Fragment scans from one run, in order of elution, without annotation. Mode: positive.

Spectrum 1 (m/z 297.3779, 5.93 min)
strong (>30%): 279.107
medium (5-30%): 180.995 277.112 278.086 280.149
weak (<5%): 239.213 254.057 272.040

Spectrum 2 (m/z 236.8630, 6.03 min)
strong (>30%): 175.084 189.104 191.107 193.050 208.041 217.077
medium (5-30%): 162.849 165.137 173.041 190.136 201.074 205.169 207.029 218.058

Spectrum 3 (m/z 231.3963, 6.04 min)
strong (>30%): 145.091 161.068 195.094 203.103
medium (5-30%): 119.075 131.117 149.068 157.056 159.149 171.096 185.137 197.171 211.109 213.057

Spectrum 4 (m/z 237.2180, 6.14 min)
strong (>30%): 191.073 193.132 208.128 217.141 219.084
medium (5-30%): 121.114 150.990 164.897 177.032 180.028 189.069 205.084 207.923 218.053

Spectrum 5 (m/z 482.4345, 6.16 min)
strong (>30%): 286.022 434.123 464.139 465.158
medium (5-30%): 269.023 287.071 435.101 446.124 447.132 463.168 464.761 466.116
weak (<5%): 285.104 393.160

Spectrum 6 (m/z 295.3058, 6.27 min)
strong (>30%): 277.105
medium (5-30%): 179.046 181.067 278.124 283.083 284.007
weak (<5%): 285.047

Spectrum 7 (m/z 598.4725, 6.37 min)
strong (>30%): 424.092 442.071 465.105 466.083 483.061 580.076
medium (5-30%): 296.080 327.021 328.017 358.066 443.011 481.960 484.044 581.026

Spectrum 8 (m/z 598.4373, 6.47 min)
strong (>30%): 442.013 465.087 483.063 580.120
medium (5-30%): 295.971 327.047 328.063 424.107 443.120 466.047 483.918 484.131 579.095 581.125

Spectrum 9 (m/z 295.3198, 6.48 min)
strong (>30%): 277.050
medium (5-30%): 136.962 179.056 181.033 239.093 253.145 275.102 278.143
weak (<5%): 149.104 219.241 234.084 237.116 251.149 258.084

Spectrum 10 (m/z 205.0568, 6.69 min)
strong (>30%): 149.202 158.990 163.053 203.498
medium (5-30%): 147.080

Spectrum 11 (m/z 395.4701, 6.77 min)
strong (>30%): 377.187
medium (5-30%): 241.220 243.118 291.122 319.138 331.201 333.158 335.130 337.110 349.179 351.144 359.175 376.205 378.191

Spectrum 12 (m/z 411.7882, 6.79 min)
strong (>30%): 393.155 395.139
medium (5-30%): 283.173 331.153 333.144 335.142 351.183 353.105 365.105 374.203 375.176 377.107 392.167 394.167

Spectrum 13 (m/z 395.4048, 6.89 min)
strong (>30%): 365.055 377.145
medium (5-30%): 243.147 291.182 293.109 309.163 319.148 331.179 335.154 349.167 359.155 367.181 375.116 378.101

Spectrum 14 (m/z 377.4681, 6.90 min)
strong (>30%): 317.130 319.127 331.183 359.178
medium (5-30%): 283.129 291.098 299.117 303.192 332.111 333.134 341.142 349.189 358.166 360.145

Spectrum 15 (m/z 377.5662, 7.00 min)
strong (>30%): 331.174 359.146
medium (5-30%): 291.135 299.179 313.150 317.147 318.177 319.116 332.161 333.234 335.153 341.177 349.160 360.166

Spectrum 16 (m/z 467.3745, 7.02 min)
strong (>30%): 285.102
medium (5-30%): 267.090 286.102 315.106 316.152 449.147 450.126 451.099
weak (<5%): 283.029 411.100 422.155 422.989 423.176 433.147

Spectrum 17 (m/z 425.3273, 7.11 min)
strong (>30%): 407.191
medium (5-30%): 267.109 281.117 325.180 408.199 409.102
weak (<5%): 324.080 363.146 406.191

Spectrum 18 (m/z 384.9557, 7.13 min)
strong (>30%): 283.142 327.159 365.173
medium (5-30%): 223.132 227.135 245.148 305.160 307.181 323.191 325.119 337.164 347.159 366.165 367.178

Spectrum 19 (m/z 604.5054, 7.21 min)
strong (>30%): 372.111 499.189 544.212 558.194 586.124 587.246
medium (5-30%): 354.107 501.224 529.202 541.134 545.162 568.217 569.161 574.155

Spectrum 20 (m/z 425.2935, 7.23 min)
strong (>30%): 405.191 407.171
medium (5-30%): 285.092 379.169 406.179 408.177 423.245
weak (<5%): 319.130 335.144 381.142 387.139 389.152 409.121

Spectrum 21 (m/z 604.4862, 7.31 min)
strong (>30%): 354.127 372.126 499.179 500.172 517.194 544.162 545.187 557.204 558.253 568.201 569.142 574.140 586.173 587.170

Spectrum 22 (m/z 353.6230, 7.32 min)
strong (>30%): 165.015 214.962 285.007
medium (5-30%): 216.017 216.948 243.102 285.971 287.018 321.058 337.093
weak (<5%): 293.066 313.088 322.944

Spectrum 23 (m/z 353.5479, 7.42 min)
strong (>30%): 165.027 214.977 285.012
medium (5-30%): 216.042 285.976 287.025 320.986 321.978 322.981 335.137 336.965 337.923
weak (<5%): 293.100 311.006

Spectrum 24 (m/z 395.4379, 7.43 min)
strong (>30%): 243.088 349.177 377.185
medium (5-30%): 291.186 317.157 319.112 331.140 333.138 335.147 337.183 351.150 359.185 376.209 378.174

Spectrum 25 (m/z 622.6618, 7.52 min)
strong (>30%): 604.308
medium (5-30%): 302.179 407.164 505.235 550.247 551.305 576.344 577.287 586.296 594.341 595.367 603.133 605.246 606.346

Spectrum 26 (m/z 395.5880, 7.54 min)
strong (>30%): 243.151 291.172 293.175 307.180 331.178 335.173 349.152 359.146 377.181
medium (5-30%): 289.183 305.212 317.117 337.170 378.191

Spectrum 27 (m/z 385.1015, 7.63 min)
strong (>30%): 365.139 367.190
medium (5-30%): 271.171 279.124 281.139 307.124 321.261 323.136 325.147 337.213 339.180 347.197 349.283 366.199

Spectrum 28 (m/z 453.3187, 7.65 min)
strong (>30%): 417.168 435.174
medium (5-30%): 283.111 301.084 418.175 433.221 436.175 437.084
weak (<5%): 299.105 393.167 395.149 434.115

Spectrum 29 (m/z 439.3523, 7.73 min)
strong (>30%): 283.125 361.195 379.198 420.170 421.172 422.238 423.209
medium (5-30%): 285.094 313.062 335.100 356.126 357.104 381.145 411.118

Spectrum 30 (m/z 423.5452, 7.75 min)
strong (>30%): 379.165 405.198
medium (5-30%): 341.159 359.243 361.169 369.192 380.153 387.154 388.218 406.143 407.174
weak (<5%): 323.178 377.202 381.159

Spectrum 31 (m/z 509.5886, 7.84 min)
strong (>30%): 410.114 467.060 481.201
medium (5-30%): 317.139 346.165 347.177 423.142 464.148 465.119 468.059 469.083 482.208 490.084 491.162

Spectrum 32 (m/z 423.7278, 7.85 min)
strong (>30%): 379.139
medium (5-30%): 341.190 361.150 380.132 405.168 406.168 407.102
weak (<5%): 362.129 363.083 377.277

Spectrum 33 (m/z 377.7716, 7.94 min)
strong (>30%): 317.178 331.184 333.253 335.153 359.183 360.180
medium (5-30%): 225.129 289.193 291.066 313.146 319.144 332.159 349.224 361.175

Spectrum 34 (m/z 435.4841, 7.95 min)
strong (>30%): 391.189 417.177
medium (5-30%): 392.159 418.138 419.174
weak (<5%): 337.230 349.078 373.199 374.161 389.131 393.187 394.104 399.191

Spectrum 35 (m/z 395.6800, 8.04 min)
strong (>30%): 243.132 339.165 349.153 359.177 377.178 379.157
medium (5-30%): 291.141 293.161 319.170 331.176 335.118 337.124 351.123 378.139

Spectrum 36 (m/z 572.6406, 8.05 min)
strong (>30%): 536.232 554.286
medium (5-30%): 509.278 518.255 519.224 537.295 555.274
weak (<5%): 256.082 339.135 527.275 544.338 556.257

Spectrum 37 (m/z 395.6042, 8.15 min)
strong (>30%): 243.103 349.157 377.158
medium (5-30%): 215.108 225.142 244.081 291.139 331.153 333.230 335.185 350.182 359.172 378.181 379.149

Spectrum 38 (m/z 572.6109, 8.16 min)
strong (>30%): 536.252 537.268 554.248 555.224
medium (5-30%): 302.171 328.996 455.193 511.172 525.150 530.143 538.319 544.371 553.158 556.116

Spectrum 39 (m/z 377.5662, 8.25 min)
strong (>30%): 331.160 359.181
medium (5-30%): 299.219 303.164 317.169 318.170 319.174 332.197 333.170 335.180 341.177 342.158 349.202 360.182

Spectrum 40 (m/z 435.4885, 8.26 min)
strong (>30%): 391.205 417.185
medium (5-30%): 184.031 200.106 241.088 267.181 283.127 284.085 353.091 392.142 393.201 418.246 419.117
weak (<5%): 201.008

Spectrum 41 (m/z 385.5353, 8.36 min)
strong (>30%): 349.263 367.221
medium (5-30%): 135.139 185.164 187.157 201.112 203.122 213.184 215.096 231.113 245.115 267.197 339.219 368.251

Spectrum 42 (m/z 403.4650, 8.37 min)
strong (>30%): 367.243 385.215
medium (5-30%): 321.227 339.228 349.232 350.271 368.243 386.241
weak (<5%): 201.088 213.161 215.146 235.089 311.206 337.213

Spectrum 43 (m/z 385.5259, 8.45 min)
strong (>30%): 349.219 367.225
medium (5-30%): 201.162 203.145 213.115 215.158 217.186 231.130 321.242 337.222 339.271 350.220 365.239 368.246

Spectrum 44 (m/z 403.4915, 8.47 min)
strong (>30%): 367.241 385.230
medium (5-30%): 337.211 339.293 349.229 368.243 386.225
weak (<5%): 187.128 189.185 199.119 201.103 259.124 321.340 350.206

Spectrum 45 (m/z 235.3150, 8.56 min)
strong (>30%): 147.098 157.115 159.074 175.089 185.073 189.106 191.147 203.069
medium (5-30%): 119.084 131.102 161.090 176.085 193.086 207.102

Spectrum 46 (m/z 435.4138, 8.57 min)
strong (>30%): 391.183
medium (5-30%): 184.014 267.090 268.099 392.186
weak (<5%): 269.176 393.205

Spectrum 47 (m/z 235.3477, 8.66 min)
strong (>30%): 159.123 175.065 189.118 191.087 205.056
medium (5-30%): 119.110 131.144 147.038 157.060 176.113 185.040 203.058 206.047 207.051

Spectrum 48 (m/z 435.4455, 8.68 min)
strong (>30%): 391.209
medium (5-30%): 267.110 268.094 392.209
weak (<5%): 184.045 269.123

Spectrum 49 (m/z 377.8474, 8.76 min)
strong (>30%): 331.187 359.185
medium (5-30%): 263.126 275.114 279.168 283.171 317.146 319.156 332.186 333.166 341.126 342.144 360.153 361.170

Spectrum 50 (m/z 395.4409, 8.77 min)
strong (>30%): 309.113 359.164 377.145
medium (5-30%): 297.175 310.136 319.129 331.181 335.124 337.103 349.176 353.191 360.113 378.206 379.261

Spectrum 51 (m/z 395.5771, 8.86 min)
strong (>30%): 199.095 225.122 243.127 359.216 377.163
medium (5-30%): 226.099 238.118 239.078 255.163 303.145 309.100 317.173 331.172 378.175

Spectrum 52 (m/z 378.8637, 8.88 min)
strong (>30%): 257.127 333.199 359.179 361.169
medium (5-30%): 293.124 305.137 315.211 317.206 319.153 331.147 341.165 343.133 360.172 362.199

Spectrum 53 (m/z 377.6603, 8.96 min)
strong (>30%): 331.197 359.162
medium (5-30%): 239.112 279.174 299.201 313.200 315.186 317.204 319.169 332.228 333.213 341.155 342.216 360.160

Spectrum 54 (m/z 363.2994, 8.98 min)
strong (>30%): 185.109 277.096 303.172 335.238 345.201
medium (5-30%): 121.051 157.145 241.118 243.118 249.110 289.146 317.151 327.185 346.191

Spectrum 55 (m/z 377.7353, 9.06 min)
strong (>30%): 275.145 293.138 331.195 333.219 359.171 361.170
medium (5-30%): 279.145 305.139 315.203 317.193 319.166 341.156 343.155 360.204

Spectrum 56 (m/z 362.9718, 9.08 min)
strong (>30%): 275.139 343.175
medium (5-30%): 173.086 201.143 239.105 247.145 276.100 277.116 315.151 317.142 319.175 333.212 334.176 344.147

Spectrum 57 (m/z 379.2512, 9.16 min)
strong (>30%): 361.161
medium (5-30%): 275.103 287.150 293.118 294.158 305.170 319.211 333.240 334.216 343.206 362.161
weak (<5%): 201.122 247.158 276.140

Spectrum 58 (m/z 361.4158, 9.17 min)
strong (>30%): 275.127
medium (5-30%): 201.071 239.101 247.081 276.118 287.097 315.231 319.107 333.178 334.196 343.174 344.136
weak (<5%): 253.163 277.115

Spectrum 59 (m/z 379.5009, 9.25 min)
strong (>30%): 293.110 337.196 361.177
medium (5-30%): 275.138 287.188 294.142 305.177 319.212 333.216 334.190 338.198 343.157 351.199 362.176

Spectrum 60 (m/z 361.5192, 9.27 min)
strong (>30%): 275.105 343.112
medium (5-30%): 173.084 201.134 247.110 276.149 304.176 315.139 319.134 333.200 334.194 344.163
weak (<5%): 253.167 260.105

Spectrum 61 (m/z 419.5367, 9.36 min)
strong (>30%): 268.080 269.131 375.192
medium (5-30%): 184.044 197.075 211.089 267.093 376.163 377.155 403.249
weak (<5%): 185.040 212.065 270.113 374.174

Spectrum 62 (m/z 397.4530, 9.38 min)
strong (>30%): 333.208 361.182 379.159
medium (5-30%): 135.092 243.189 245.170 247.166 293.111 334.226 337.176 351.200 377.196 378.238 380.191

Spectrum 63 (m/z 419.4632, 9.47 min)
strong (>30%): 184.042 267.101 268.085 269.115 375.130
medium (5-30%): 185.026 197.053 211.111 331.118 361.034
weak (<5%): 257.241 374.096

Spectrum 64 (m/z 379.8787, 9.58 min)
strong (>30%): 229.175 275.133 293.127 319.192 321.203 335.203 361.184 363.201
medium (5-30%): 223.147 227.153 242.184 279.116 323.171 362.228

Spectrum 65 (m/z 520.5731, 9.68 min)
strong (>30%): 184.029 502.290
medium (5-30%): 185.042 503.281

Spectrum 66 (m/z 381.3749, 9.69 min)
strong (>30%): 211.111 225.142 227.181 229.085 242.130 243.155 293.163 317.166 321.132 335.197 361.138 362.164 363.181
medium (5-30%): 336.193

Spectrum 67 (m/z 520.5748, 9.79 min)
strong (>30%): 184.049 502.311
medium (5-30%): 439.131 503.320
weak (<5%): 185.057 365.118 504.310

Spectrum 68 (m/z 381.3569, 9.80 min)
strong (>30%): 211.168 225.116 227.114 229.138 239.159 242.164 243.166 279.205 291.203 293.188 317.223 321.233 335.177 363.172

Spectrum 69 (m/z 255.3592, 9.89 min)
strong (>30%): 183.026
medium (5-30%): 123.099 157.062 171.115 184.009 185.132 197.175 209.115 211.060 213.122 240.044
weak (<5%): 114.116 199.058 226.073

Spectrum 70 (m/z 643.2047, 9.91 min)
strong (>30%): 245.046 381.201 444.257 511.198 537.266 556.273 581.269 599.240 623.261 624.304 625.198 626.212
medium (5-30%): 455.125 611.203

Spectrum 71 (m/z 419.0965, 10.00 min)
strong (>30%): 261.095
medium (5-30%): 184.038 211.106 262.110 263.111 268.149 375.205 401.164
weak (<5%): 197.004 267.077 269.087 399.170

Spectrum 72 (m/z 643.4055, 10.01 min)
strong (>30%): 624.265 625.248 626.204
medium (5-30%): 348.066 368.897 382.254 384.249 396.228 511.269 599.213 607.087 608.233 623.266 641.322

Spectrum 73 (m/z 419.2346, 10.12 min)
strong (>30%): 153.074 184.013 229.158 261.061 267.101 268.088 269.108 305.126 325.166 375.136 376.222 377.182 399.260 401.189

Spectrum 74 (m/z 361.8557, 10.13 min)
strong (>30%): 275.077
medium (5-30%): 161.085 221.063 253.121 276.117 303.194 305.220 315.201 317.149 319.169 333.207 342.143 343.149 345.085

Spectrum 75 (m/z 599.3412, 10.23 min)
strong (>30%): 412.291 493.183 537.302 538.156 552.252 555.210 562.462 579.269 580.323 580.939 581.181 582.249 583.219
medium (5-30%): 397.209

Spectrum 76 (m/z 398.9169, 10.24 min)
strong (>30%): 299.077 379.202 381.199
medium (5-30%): 199.049 296.296 319.207 333.202 335.215 339.146 351.198 353.180 361.176 363.173 380.212

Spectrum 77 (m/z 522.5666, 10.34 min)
strong (>30%): 184.052 504.342
medium (5-30%): 185.060 505.305

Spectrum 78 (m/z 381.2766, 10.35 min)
strong (>30%): 229.115 293.175 321.168 333.212 361.173 362.191 363.176
medium (5-30%): 225.103 227.136 242.143 277.150 317.233 323.179 335.191

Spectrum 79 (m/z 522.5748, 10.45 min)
strong (>30%): 184.033 504.325
medium (5-30%): 451.212 503.221 505.294
weak (<5%): 185.040 439.198 506.225

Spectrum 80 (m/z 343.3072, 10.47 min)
strong (>30%): 235.071 287.158 301.116 325.183
medium (5-30%): 203.205 215.156 219.136 227.229 229.162 247.123 269.151 273.094 288.150 323.200

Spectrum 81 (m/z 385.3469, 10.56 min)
strong (>30%): 367.236
medium (5-30%): 147.135 159.128 203.211 213.043 227.159 267.109 273.096 285.219 321.236 325.234 339.223 349.210 368.248

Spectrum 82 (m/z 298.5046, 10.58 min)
strong (>30%): 219.073 239.101 251.109 255.078 279.151 281.100
medium (5-30%): 112.959 119.106 167.928 183.087 209.080 241.035 243.148 252.303

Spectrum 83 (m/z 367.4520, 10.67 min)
strong (>30%): 227.164 228.178 229.127 307.221 321.216 349.217
medium (5-30%): 157.100 187.141 225.157 239.091 251.166 253.112 285.173 322.220

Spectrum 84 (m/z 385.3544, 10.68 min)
strong (>30%): 365.212 367.208
medium (5-30%): 171.117 215.190 227.151 231.175 255.130 257.182 267.203 315.204 321.224 339.233 349.171 366.264

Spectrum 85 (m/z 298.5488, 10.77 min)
strong (>30%): 279.174
medium (5-30%): 120.049 165.083 190.018 253.241
weak (<5%): 273.737

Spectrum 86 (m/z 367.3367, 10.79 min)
strong (>30%): 171.009 185.136 187.047 215.127 227.173 229.227 271.112 307.139 321.285 349.163
medium (5-30%): 156.975 241.082 265.094 311.189

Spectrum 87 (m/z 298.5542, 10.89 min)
strong (>30%): 183.140 279.140 280.148
medium (5-30%): 127.022 161.147 171.834 197.076 233.159 239.053 242.115 251.242 255.260 261.242 280.961

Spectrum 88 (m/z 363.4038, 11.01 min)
strong (>30%): 281.173 303.180 317.234 345.173
medium (5-30%): 249.165 263.151 282.174 293.099 304.164 305.160 318.212 319.223 335.179 346.157

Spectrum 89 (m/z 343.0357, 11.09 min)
strong (>30%): 203.139 215.172 235.079 287.190 307.206 325.191
medium (5-30%): 201.168 219.025 227.160 255.147 269.164 273.089 297.180 323.112

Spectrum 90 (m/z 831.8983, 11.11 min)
strong (>30%): 419.167 435.146
medium (5-30%): 417.187 420.161 436.168 509.149
weak (<5%): 241.188 269.131 375.122 391.233 510.131 637.256 813.073

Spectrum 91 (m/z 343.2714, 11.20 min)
strong (>30%): 203.127 215.181 227.176 323.191 325.161
medium (5-30%): 213.064 229.100 245.115 255.167 267.188 283.054 297.251 307.217 326.143

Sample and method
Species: Fungi
MS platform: amaZon X
Study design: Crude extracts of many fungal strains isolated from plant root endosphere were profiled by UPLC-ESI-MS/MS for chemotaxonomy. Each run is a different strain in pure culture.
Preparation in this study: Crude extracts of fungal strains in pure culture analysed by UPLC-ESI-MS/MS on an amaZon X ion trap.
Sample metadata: material: crude extract of pure fungal culture; method: UPLC-ESI-MS/MS, amaZon X; setting: root endosphere isolate
Title: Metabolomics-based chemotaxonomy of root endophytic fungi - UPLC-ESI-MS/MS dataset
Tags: Endophytes, Fungi
